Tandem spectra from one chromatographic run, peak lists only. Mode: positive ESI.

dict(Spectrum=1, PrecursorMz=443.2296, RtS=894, x=[425.701,423.185,420.221,406.172,405.173,402.205,400.759,399.192,398.755,398.195,369.193,338.190,336.173,311.159,310.158,268.109,233.175,211.140], RelativeIntensity=[31,71,37,48,100,80,44,29,32,33,48,60,36,76,86,31,35,39])

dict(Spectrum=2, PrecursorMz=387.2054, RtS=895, x=[306.327,298.912,273.839,261.794,255.828,244.786,230.886,227.870,220.944,216.795,202.891,201.860,193.960,189.922,188.873,185.888,161.914,149.018], RelativeIntensity=[13,16,20,13,15,13,16,17,13,23,14,26,13,19,14,14,15,100])

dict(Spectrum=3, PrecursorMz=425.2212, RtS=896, x=[406.178,405.172,387.205,387.162,377.946,370.202,369.195,339.194,338.189,336.171,311.160,310.157,308.162,294.199,293.898,271.152,266.168,239.146], RelativeIntensity=[21,41,33,27,18,19,58,29,83,25,35,100,25,25,18,18,31,32])

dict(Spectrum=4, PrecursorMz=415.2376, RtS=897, x=[372.175,299.723,289.852,266.844,265.860,261.824,257.826,254.095,247.986,246.859,243.804,235.836,226.874,218.863,212.046,203.856,172.858,170.863], RelativeIntensity=[71,49,47,44,62,45,44,53,47,54,50,48,57,89,57,72,100,48])

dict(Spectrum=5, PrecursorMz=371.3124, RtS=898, x=[368.387,332.847,328.168,328.073,312.859,311.865,285.871,283.865,268.113,255.095,253.996,240.076,228.129,227.125,226.061,215.973,198.029,184.013], RelativeIntensity=[31,18,23,20,30,35,19,25,18,19,69,25,31,100,27,47,26,17])

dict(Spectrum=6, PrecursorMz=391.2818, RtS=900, x=[377.328,365.828,347.188,336.176,335.799,330.849,330.821,330.179,329.177,313.165,311.163,307.816,283.868,259.189,251.913,195.119,167.030,149.019], RelativeIntensity=[38,21,33,35,23,21,19,32,23,28,46,22,24,20,22,71,79,100])

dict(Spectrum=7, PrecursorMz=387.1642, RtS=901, x=[385.155,383.333,371.230,368.275,337.171,310.156,308.816,296.891,275.885,259.187,243.969,230.941,167.030,149.018,147.060,131.924,129.048,111.039], RelativeIntensity=[12,14,17,14,11,26,12,13,13,15,12,14,30,100,22,12,20,11])

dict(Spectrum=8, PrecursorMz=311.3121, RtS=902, x=[309.131,290.889,286.921,283.869,279.230,275.198,272.876,271.941,271.801,268.909,265.857,256.261,254.865,248.855,248.832,224.830,210.930,176.967], RelativeIntensity=[35,42,27,72,61,33,100,28,30,38,53,77,64,32,28,29,28,39])

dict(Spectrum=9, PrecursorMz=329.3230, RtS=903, x=[326.296,285.281,264.870,263.813,262.804,262.006,260.833,254.867,253.994,250.879,249.911,247.880,246.859,245.805,244.795,219.895,202.868,201.862], RelativeIntensity=[29,38,40,35,49,34,31,56,34,31,30,40,97,35,100,30,73,30])

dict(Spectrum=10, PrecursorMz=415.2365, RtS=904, x=[413.263,397.294,373.182,370.199,369.196,363.206,358.251,340.242,316.929,310.161,294.839,288.864,283.866,271.153,254.917,248.854,246.860,242.043], RelativeIntensity=[21,46,19,29,20,19,26,40,18,55,22,20,22,100,19,18,36,25])

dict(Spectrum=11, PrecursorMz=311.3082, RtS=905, x=[294.241,293.864,286.920,285.867,283.869,279.229,277.216,274.059,272.876,272.030,267.862,265.857,256.262,254.866,250.896,248.834,244.862,185.887], RelativeIntensity=[29,32,27,24,42,47,29,25,49,43,26,67,100,63,38,31,27,25])

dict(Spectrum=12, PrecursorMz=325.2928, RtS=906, x=[280.094,279.092,242.796,233.874,225.804,209.824,208.880,203.900,200.864,190.929,190.869,187.025,185.888,180.839,172.858,167.912,162.829,160.833], RelativeIntensity=[44,33,58,28,20,22,20,21,46,32,61,25,28,35,100,38,23,20])

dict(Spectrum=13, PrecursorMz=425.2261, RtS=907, x=[387.168,369.198,347.199,339.198,338.189,336.177,335.190,311.158,310.157,296.139,293.865,254.094,240.082,212.044,211.141,204.967,184.015,169.997], RelativeIntensity=[11,11,12,20,18,11,15,18,100,11,11,15,16,15,20,14,14,20])

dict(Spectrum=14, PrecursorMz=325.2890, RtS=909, x=[325.290,301.835,285.822,285.277,284.829,283.824,279.090,275.885,260.807,258.862,245.802,244.795,243.804,242.795,208.938,183.096,174.987,158.955], RelativeIntensity=[61,34,35,85,30,58,47,38,59,24,41,54,29,100,26,46,31,39])

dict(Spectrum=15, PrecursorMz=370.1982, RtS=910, x=[280.019,279.836,254.087,252.990,249.832,244.786,241.012,240.845,239.044,236.843,233.829,210.005,208.833,207.870,204.014,146.952,121.061,113.957], RelativeIntensity=[45,51,46,64,45,46,45,53,46,60,46,73,100,48,45,54,69,72])

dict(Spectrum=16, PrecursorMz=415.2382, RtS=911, x=[376.835,373.252,336.173,329.755,323.869,310.159,309.861,286.858,271.152,268.850,265.856,254.094,246.860,211.936,177.987,165.086,160.984,149.018], RelativeIntensity=[53,52,55,52,52,67,59,84,100,66,54,95,74,56,57,73,74,78])

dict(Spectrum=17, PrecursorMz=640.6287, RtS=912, x=[640.632,638.165,607.425,606.432,605.424,509.318,508.314,507.317,481.753,470.857,442.823,371.315,330.325,329.323,312.314,311.312,211.140,194.110], RelativeIntensity=[100,4,5,11,15,8,6,12,4,4,4,9,5,21,10,15,5,6])

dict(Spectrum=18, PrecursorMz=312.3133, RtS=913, x=[295.225,290.886,279.228,273.795,272.879,270.279,266.866,265.855,256.833,256.261,255.228,254.865,251.234,223.844,217.861,209.825,203.900,165.943], RelativeIntensity=[21,30,21,20,19,19,18,19,23,100,19,43,19,18,18,18,27,27])

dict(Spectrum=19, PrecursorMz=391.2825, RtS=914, x=[372.228,371.226,348.835,336.175,331.179,329.862,329.174,313.847,313.165,312.166,311.165,288.857,211.138,195.118,167.031,149.018,147.064,129.047], RelativeIntensity=[10,13,11,8,9,9,25,8,10,8,26,8,8,26,16,100,9,12])

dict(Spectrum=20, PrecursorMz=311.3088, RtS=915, x=[269.031,256.260,237.874,233.840,232.768,220.881,205.064,204.905,202.871,194.879,193.013,190.868,185.888,173.937,164.869,162.826,149.949,149.033], RelativeIntensity=[32,100,63,36,39,44,34,32,39,35,34,43,37,39,91,53,33,43])

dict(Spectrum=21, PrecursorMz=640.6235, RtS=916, x=[623.444,609.942,606.431,605.429,580.809,580.775,509.315,508.320,507.319,473.854,405.327,371.313,330.319,329.322,312.314,311.310,282.280,211.140], RelativeIntensity=[16,18,27,97,17,17,17,37,100,17,22,42,21,73,22,53,16,25])

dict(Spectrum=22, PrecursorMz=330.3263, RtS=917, x=[328.337,327.286,311.308,290.886,286.282,285.280,282.273,272.876,271.912,264.869,254.865,248.850,246.860,244.793,217.857,176.984,174.987,169.192], RelativeIntensity=[63,37,32,49,55,59,33,45,35,80,67,39,100,46,32,68,52,36])

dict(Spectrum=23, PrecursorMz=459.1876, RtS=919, x=[434.209,433.247,433.208,416.222,415.200,404.241,403.242,392.809,386.826,380.697,374.169,345.196,344.273,339.196,338.189,336.176,315.181,279.094], RelativeIntensity=[23,27,25,68,59,22,20,20,17,19,33,21,18,18,100,38,19,23])

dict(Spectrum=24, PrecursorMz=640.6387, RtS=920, x=[640.633,607.428,606.431,605.430,558.825,557.622,510.323,508.316,507.315,442.092,405.323,372.313,371.315,330.323,329.321,312.314,311.312,211.140], RelativeIntensity=[100,6,18,23,4,4,3,5,11,4,4,4,4,7,17,4,10,4])

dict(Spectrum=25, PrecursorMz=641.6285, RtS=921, x=[641.635,639.631,607.427,606.433,605.429,508.316,507.319,371.315,329.322,311.311], RelativeIntensity=[17,100,4,7,7,5,6,3,11,9])

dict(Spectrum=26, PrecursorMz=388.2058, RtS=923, x=[329.174,315.137,311.167,307.130,306.050,300.865,266.803,247.937,229.932,211.919,211.140,201.859,200.863,192.997,190.869,175.933,163.107,149.018], RelativeIntensity=[13,14,20,12,10,18,18,11,10,10,10,11,12,10,12,10,10,100])

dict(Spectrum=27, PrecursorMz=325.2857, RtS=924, x=[304.933,297.258,285.278,283.858,279.092,262.804,260.809,247.797,246.860,244.860,244.792,242.797,200.864,192.958,190.869,185.888,174.987,172.857], RelativeIntensity=[31,27,61,28,100,51,55,26,38,25,45,99,35,26,26,35,25,38])

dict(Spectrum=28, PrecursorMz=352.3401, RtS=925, x=[296.816,280.130,280.062,265.854,262.024,251.069,242.994,233.836,232.828,227.198,222.836,190.869,172.857,168.075,157.136,152.012,145.950,127.088], RelativeIntensity=[43,89,41,42,45,46,48,50,40,73,41,87,74,38,52,39,60,100])

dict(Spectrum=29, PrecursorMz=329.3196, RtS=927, x=[327.237,326.294,325.290,303.291,286.279,285.277,282.277,272.876,271.886,270.890,263.814,262.806,254.865,246.859,244.793,218.864,183.098,174.987], RelativeIntensity=[15,24,16,21,18,100,48,17,18,17,16,32,18,24,52,17,26,39])

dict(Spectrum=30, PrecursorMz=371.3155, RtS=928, x=[368.233,355.069,345.223,311.865,307.156,295.827,284.894,282.126,271.126,254.091,253.995,240.077,228.127,227.125,215.974,212.045,184.014,129.051], RelativeIntensity=[15,21,16,28,19,16,15,17,19,20,35,21,16,100,45,21,18,14])

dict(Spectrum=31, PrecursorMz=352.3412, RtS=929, x=[267.836,250.797,244.002,228.871,228.199,228.090,227.196,225.958,223.821,221.223,211.142,209.992,205.154,191.854,171.152,155.103,147.114,127.089], RelativeIntensity=[29,32,33,35,36,30,100,53,33,34,39,38,35,33,42,36,34,44])

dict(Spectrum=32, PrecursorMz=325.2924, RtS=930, x=[325.290,285.277,284.988,279.093,270.277,262.804,252.869,246.858,244.793,242.796,237.108,234.860,233.876,228.228,226.950,199.165,185.889,167.912], RelativeIntensity=[71,34,32,98,58,64,52,42,69,100,32,33,34,40,28,28,29,35])

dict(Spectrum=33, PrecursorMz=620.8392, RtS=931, x=[607.430,606.432,605.427,590.185,539.636,535.148,527.083,511.937,509.312,508.316,507.318,491.777,478.092,441.165,440.866,396.833,295.101,211.139], RelativeIntensity=[28,51,100,20,18,18,19,18,23,28,33,19,18,18,18,17,20,22])

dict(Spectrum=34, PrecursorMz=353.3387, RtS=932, x=[300.847,277.836,267.076,262.865,260.076,256.261,252.837,232.769,228.016,227.196,211.080,208.971,202.870,197.875,197.166,172.858,169.014,159.978], RelativeIntensity=[48,47,59,45,66,100,57,52,47,100,53,54,45,43,61,66,53,73])

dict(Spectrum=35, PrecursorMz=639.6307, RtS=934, x=[639.631,606.430,605.430,483.794,403.766,339.191,329.323,312.316,311.310,311.168,241.230,209.005,199.183,158.139,149.039,141.104,133.044,119.030], RelativeIntensity=[19,19,27,14,14,14,100,27,66,17,16,14,14,13,20,14,47,29])

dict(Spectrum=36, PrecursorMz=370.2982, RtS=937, x=[368.387,294.890,291.815,281.118,275.037,271.125,267.100,253.995,249.864,247.893,241.835,240.077,227.122,215.972,213.885,212.045,192.957,169.998], RelativeIntensity=[30,26,29,27,23,23,42,100,27,22,22,55,53,31,30,33,21,22])

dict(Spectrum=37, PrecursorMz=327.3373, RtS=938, x=[325.291,285.276,279.094,278.819,272.876,270.278,260.806,254.864,246.860,244.794,242.797,228.952,228.028,227.831,209.113,208.941,202.868,147.112], RelativeIntensity=[76,47,100,37,29,29,58,47,23,42,86,23,23,27,32,31,25,27])

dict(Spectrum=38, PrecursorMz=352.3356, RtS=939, x=[336.194,310.188,262.861,256.262,252.827,250.836,237.865,227.196,222.230,211.137,211.027,194.896,190.869,187.913,179.881,172.856,169.865,127.088], RelativeIntensity=[85,43,51,58,67,54,44,88,54,46,46,53,58,46,56,56,42,100])

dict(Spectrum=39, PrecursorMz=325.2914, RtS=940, x=[279.092,270.277,250.835,242.794,237.832,235.835,229.835,208.941,208.846,201.043,200.868,197.896,190.869,189.864,172.859,162.828,144.861,143.082], RelativeIntensity=[100,35,38,60,25,32,29,28,27,40,31,34,31,25,52,30,31,25])

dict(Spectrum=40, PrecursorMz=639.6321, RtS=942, x=[605.429,507.313,387.314,331.326,330.325,329.323,313.293,312.313,311.311,249.255,240.032,227.215,213.199,149.040,143.119,139.144,135.023,133.045], RelativeIntensity=[25,18,18,16,21,73,23,63,100,17,19,24,31,31,43,18,17,56])

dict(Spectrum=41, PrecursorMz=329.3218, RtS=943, x=[329.324,313.270,311.309,290.889,286.277,285.277,282.278,272.877,270.277,262.817,257.243,246.859,244.793,221.020,210.927,184.014,183.096,174.987], RelativeIntensity=[15,14,14,13,12,100,18,15,17,12,12,36,25,11,11,11,25,23])

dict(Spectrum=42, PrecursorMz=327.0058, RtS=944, x=[325.291,311.308,303.289,286.277,285.859,285.275,279.091,272.877,267.894,264.867,260.805,246.861,245.804,244.794,243.807,242.798,183.098,174.987], RelativeIntensity=[51,14,29,17,16,100,66,22,19,17,19,26,17,24,13,29,29,15])

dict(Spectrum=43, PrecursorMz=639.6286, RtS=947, x=[639.631,606.437,405.320,371.314,330.331,329.321,313.312,313.292,311.310,295.283,199.184,189.164,157.137,149.040,135.023,133.044,127.088,119.027], RelativeIntensity=[19,17,17,19,18,83,25,37,100,23,19,24,35,41,23,48,17,26])

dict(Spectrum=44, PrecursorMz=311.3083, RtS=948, x=[260.790,256.262,254.866,237.876,218.863,213.863,206.117,200.863,196.856,186.875,175.858,173.927,168.864,164.867,144.955,140.029,135.916,131.926], RelativeIntensity=[32,100,38,31,29,33,23,31,24,41,24,24,50,56,25,23,27,27])

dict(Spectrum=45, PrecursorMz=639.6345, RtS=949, x=[639.630,606.428,605.432,507.324,331.302,330.325,329.323,313.290,312.314,311.310,295.279,263.017,245.229,213.199,209.008,149.039,133.044,119.029], RelativeIntensity=[14,13,16,19,16,36,45,16,20,100,23,17,14,20,14,21,38,27])

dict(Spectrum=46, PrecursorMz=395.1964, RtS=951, x=[360.082,357.866,356.064,347.188,335.188,330.176,329.175,320.831,313.167,312.169,311.166,310.158,271.154,240.076,212.045,184.015,167.030,149.019], RelativeIntensity=[12,13,24,13,14,22,47,12,13,18,54,76,12,19,17,14,21,100])

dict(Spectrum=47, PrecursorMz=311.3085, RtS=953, x=[267.859,256.263,254.867,229.885,228.886,213.872,213.097,203.855,190.014,186.874,182.877,168.863,165.943,164.868,143.944,140.104,133.097,127.032], RelativeIntensity=[38,88,63,51,43,41,58,47,41,45,38,41,100,73,35,35,40,44])

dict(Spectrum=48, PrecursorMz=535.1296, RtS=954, x=[497.155,480.782,456.039,454.756,454.041,453.781,453.044,435.067,435.018,418.879,417.875,417.057,415.948,405.999,330.216,329.211,282.275,178.075], RelativeIntensity=[18,19,31,25,18,21,23,23,18,22,17,34,19,19,37,100,22,17])

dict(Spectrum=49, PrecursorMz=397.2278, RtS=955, x=[377.325,356.066,336.173,335.189,329.175,319.173,313.164,311.161,310.893,310.156,304.069,272.887,271.148,266.165,254.096,198.030,195.119,184.015], RelativeIntensity=[22,28,25,45,22,19,30,37,19,100,19,23,23,21,21,48,25,20])

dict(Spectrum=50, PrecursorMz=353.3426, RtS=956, x=[329.319,298.228,268.855,256.261,238.110,235.108,233.060,227.197,225.939,225.840,222.840,215.020,211.138,182.023,172.859,155.101,153.976,143.119], RelativeIntensity=[59,57,58,91,56,57,62,60,55,80,78,65,65,61,66,82,56,100])

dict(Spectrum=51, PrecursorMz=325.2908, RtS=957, x=[322.307,279.092,248.940,242.797,235.831,232.878,215.809,208.940,207.988,202.047,201.044,196.883,195.939,190.835,172.855,167.981,162.828,157.079], RelativeIntensity=[37,100,31,40,57,30,31,30,43,38,98,32,31,46,50,30,29,29])

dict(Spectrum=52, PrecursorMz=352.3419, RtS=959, x=[284.832,258.963,249.253,234.849,227.198,226.012,223.848,213.005,208.833,207.954,205.854,203.856,201.991,200.866,190.867,187.867,181.999,127.088], RelativeIntensity=[26,31,29,32,100,31,32,28,28,39,26,54,29,28,33,27,34,32])

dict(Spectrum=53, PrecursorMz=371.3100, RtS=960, x=[368.388,337.391,315.133,279.029,256.262,253.998,250.913,233.830,220.965,216.921,210.001,200.863,198.903,197.866,174.946,170.910,169.903,154.084], RelativeIntensity=[100,32,33,36,64,49,37,47,31,31,36,43,35,43,41,35,44,34])

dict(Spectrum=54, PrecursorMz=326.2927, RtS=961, x=[311.312,297.258,285.280,280.092,279.091,270.804,266.868,262.804,260.806,244.792,243.802,242.796,210.931,202.869,192.934,183.144,174.987,165.088], RelativeIntensity=[20,23,37,29,100,21,18,29,27,19,24,34,18,17,18,19,22,20])

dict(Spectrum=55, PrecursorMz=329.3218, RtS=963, x=[287.177,277.838,260.873,254.864,246.856,241.870,229.868,227.196,216.794,211.824,210.006,202.865,202.851,200.862,195.917,190.866,172.858,170.860], RelativeIntensity=[46,56,42,56,44,49,45,100,43,57,43,64,49,54,48,68,78,49])

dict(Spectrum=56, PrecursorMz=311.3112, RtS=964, x=[270.277,256.262,245.886,235.999,228.947,226.826,208.014,207.827,200.902,200.854,190.159,188.019,182.880,179.076,167.911,165.867,164.867,151.867], RelativeIntensity=[67,57,65,69,46,46,48,51,46,54,48,77,62,46,47,50,100,50])

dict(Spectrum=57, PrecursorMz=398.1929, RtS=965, x=[356.064,354.771,336.172,335.190,320.790,315.159,313.165,311.162,310.157,303.832,279.118,268.110,266.166,256.262,226.061,198.030,184.014,169.997], RelativeIntensity=[25,23,24,48,16,27,29,36,100,16,16,21,60,23,15,19,23,40])

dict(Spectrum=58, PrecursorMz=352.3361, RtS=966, x=[280.134,272.836,245.809,232.769,211.141,206.860,202.025,197.166,197.011,192.839,191.923,190.870,177.987,171.151,169.902,168.983,153.907,147.077], RelativeIntensity=[71,49,55,64,100,43,42,39,45,40,50,45,58,54,69,54,38,50])

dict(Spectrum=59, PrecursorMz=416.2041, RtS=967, x=[413.268,397.291,392.176,373.192,362.824,345.069,339.203,336.171,330.185,327.853,310.158,309.173,307.011,282.125,271.151,219.964,211.140,149.018], RelativeIntensity=[21,17,18,33,16,19,20,20,16,21,36,24,16,28,100,18,50,52])

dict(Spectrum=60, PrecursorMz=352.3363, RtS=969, x=[336.196,307.135,294.768,280.129,267.074,256.261,251.934,249.180,232.766,211.140,203.985,203.897,175.139,173.859,168.864,168.075,156.988,127.089], RelativeIntensity=[75,65,49,74,52,100,50,57,55,77,59,68,66,70,48,52,49,88])

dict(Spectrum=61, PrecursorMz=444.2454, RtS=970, x=[444.251,423.184,420.213,419.229,407.166,405.173,405.065,402.210,393.997,387.291,387.205,387.164,336.174,328.163,328.071,310.156,254.093,220.949], RelativeIntensity=[32,37,23,24,29,58,25,28,24,25,28,30,24,44,37,100,52,28])

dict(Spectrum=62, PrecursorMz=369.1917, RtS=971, x=[327.073,282.061,266.998,263.866,262.843,253.995,238.011,234.881,211.972,211.000,203.855,192.958,185.890,183.029,168.975,165.087,159.976,149.128], RelativeIntensity=[53,61,53,60,61,83,59,56,59,51,64,100,65,55,52,69,62,59])

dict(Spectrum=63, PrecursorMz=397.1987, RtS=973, x=[357.201,356.065,336.191,335.852,335.195,331.174,313.167,311.162,310.157,307.863,256.260,212.045,211.140,195.118,184.012,172.128,169.999,141.953], RelativeIntensity=[44,46,50,42,42,62,90,54,78,44,47,92,48,100,50,42,46,65])

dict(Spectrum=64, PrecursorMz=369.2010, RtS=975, x=[364.189,356.867,355.069,348.868,326.068,323.227,310.160,293.845,282.128,271.127,262.001,253.997,240.078,233.874,227.124,227.063,212.045,165.085], RelativeIntensity=[16,14,20,14,13,13,18,13,14,18,14,49,26,13,100,14,20,20])

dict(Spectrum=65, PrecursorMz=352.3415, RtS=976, x=[280.136,267.944,267.835,267.083,263.031,250.850,250.778,239.216,228.203,227.198,226.812,216.897,212.031,211.140,157.138,129.103,127.087,125.126], RelativeIntensity=[38,37,46,44,48,51,41,100,47,87,36,50,35,87,35,34,44,55])

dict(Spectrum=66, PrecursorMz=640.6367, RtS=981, x=[607.429,605.434,331.303,329.321,312.315,311.311,309.295,309.155,295.280,241.232,186.172,185.168,171.153,157.136,151.017,133.044,127.088,119.032], RelativeIntensity=[12,10,9,75,22,100,12,10,11,10,10,10,11,13,11,34,28,13])

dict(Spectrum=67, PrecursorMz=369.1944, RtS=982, x=[355.072,345.069,332.847,329.001,328.068,310.159,281.845,271.046,253.995,240.079,235.011,228.127,227.125,226.061,215.975,212.044,210.105,147.060], RelativeIntensity=[12,13,9,10,11,11,9,9,33,18,9,9,100,31,15,24,10,16])

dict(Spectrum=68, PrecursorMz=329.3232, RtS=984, x=[326.299,303.289,286.281,285.276,277.214,270.276,268.887,268.264,262.804,245.801,244.792,244.095,241.040,223.059,213.887,210.004,202.997,174.985], RelativeIntensity=[25,19,33,100,20,43,19,19,34,25,33,21,20,33,21,22,19,19])

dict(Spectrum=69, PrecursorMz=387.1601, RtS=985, x=[371.313,368.235,352.166,314.847,302.809,296.871,259.188,250.874,243.190,241.178,219.170,211.140,177.106,169.998,167.029,149.018,131.922,129.049], RelativeIntensity=[12,10,11,11,10,10,11,13,12,16,10,9,12,10,32,100,9,24])

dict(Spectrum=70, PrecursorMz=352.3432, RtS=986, x=[286.929,280.936,260.873,260.166,251.185,242.864,227.199,221.968,220.973,190.934,172.856,170.993,162.965,161.996,155.101,135.865,130.963,114.888], RelativeIntensity=[47,44,44,44,41,42,100,42,50,38,89,39,62,41,44,39,39,41])

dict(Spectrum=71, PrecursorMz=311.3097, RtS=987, x=[270.969,256.259,220.838,210.876,208.880,202.927,198.942,196.975,187.867,185.886,180.869,169.155,165.049,164.868,151.094,149.924,137.914,128.102], RelativeIntensity=[29,100,32,25,31,27,27,24,24,26,29,29,24,63,25,25,24,24])

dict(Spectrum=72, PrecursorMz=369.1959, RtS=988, x=[366.371,364.190,352.872,330.814,328.067,327.208,310.862,310.054,291.822,283.872,253.997,240.078,228.127,227.124,226.062,215.974,212.045,129.051], RelativeIntensity=[12,15,13,15,21,13,14,12,12,13,16,16,23,100,20,18,20,14])

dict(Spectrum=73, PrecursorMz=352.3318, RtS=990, x=[299.802,269.781,265.084,241.232,228.856,227.197,213.816,211.138,208.940,197.168,190.869,174.870,172.856,167.940,155.980,140.981,138.967,125.127], RelativeIntensity=[19,20,20,19,30,100,19,26,19,19,21,35,19,20,18,19,20,23])

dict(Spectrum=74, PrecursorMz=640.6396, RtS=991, x=[640.633,607.430,606.432,605.428,516.774,508.320,507.319,423.874,404.342,387.310,385.329,371.316,360.093,330.325,329.323,312.312,311.310,211.140], RelativeIntensity=[100,6,9,7,2,5,5,2,2,3,2,4,3,5,10,5,16,4])

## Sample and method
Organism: Aspergillus oryzae
MS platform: impact II
Preparation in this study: Cultures in YPD, AF6 or EG:JM medium; some runs appear to be extracts with different solvents (ethyl acetate, butanol); Bruker impact II QTOF.
Study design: Aspergillus oryzae RIB40 was cultured in three different media (YPD, AF6 and EG:JM) and profiled by LC-MS/MS. The design allows comparison of metabolite profiles across growth media.
Medium: YPD
Strain: RIB40
Project: Aspergillus oryzae RIB40 in different media
Keywords: Aspergillus oryzae RIB40, Aspergillus
MassIVE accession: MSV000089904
